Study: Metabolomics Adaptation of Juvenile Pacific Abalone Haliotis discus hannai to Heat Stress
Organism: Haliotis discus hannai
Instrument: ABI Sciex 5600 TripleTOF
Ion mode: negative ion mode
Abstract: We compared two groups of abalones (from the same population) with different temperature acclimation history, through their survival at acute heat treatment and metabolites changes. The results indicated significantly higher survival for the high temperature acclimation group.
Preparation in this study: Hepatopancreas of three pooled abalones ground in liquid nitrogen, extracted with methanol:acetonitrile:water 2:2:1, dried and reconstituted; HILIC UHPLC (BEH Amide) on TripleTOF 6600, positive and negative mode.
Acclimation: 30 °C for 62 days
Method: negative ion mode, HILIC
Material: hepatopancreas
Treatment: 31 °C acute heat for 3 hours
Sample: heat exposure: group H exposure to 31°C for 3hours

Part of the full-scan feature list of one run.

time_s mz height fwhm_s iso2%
67 208.057 7.3e3 3 -
67 549.277 5.4e3 26 -
67 390.214 4.5e3 7 -
67 253.230 2.4e3 57 -
67 358.988 2.1e3 5 -
67 262.089 2.0e3 9 -
67 303.120 1.8e3 9 -
67 207.021 1.6e3 10 -
67 539.235 1.6e3 6 -
68 269.225 6.2e3 10 -
68 161.053 5.9e3 8 -
68 171.111 5.3e3 4 -
68 291.213 4.5e3 7 -
68 346.056 2.9e3 8 -
68 224.094 2.7e3 8 -
68 252.104 2.5e3 9 -
68 355.056 2.1e3 9 -
68 352.237 1.7e3 7 -
69 316.172 1.5e4 7 -
69 115.045 1.3e4 13 -
69 270.024 7.9e3 6 -
69 285.138 4.9e3 5 -
69 274.088 4.4e3 27 -
69 322.185 2.3e3 6 -
69 580.288 2.1e3 12 -
69 703.296 2.0e3 12 -
69 559.302 1.6e3 8 -
69 385.265 1.6e4 6 -
69 509.255 4.7e3 6 -
69 209.128 3.4e3 4 -
69 215.176 3.4e3 7 -
69 371.059 3.0e3 15 -
69 369.045 2.9e3 8 -
69 350.221 2.9e3 16 -
69 102.024 2.0e3 10 -
69 445.288 1.6e3 6 -
70 307.207 1.5e4 19 -
70 289.196 9.7e3 6 -
70 448.264 9.4e3 7 -
70 278.122 8.3e3 7 -
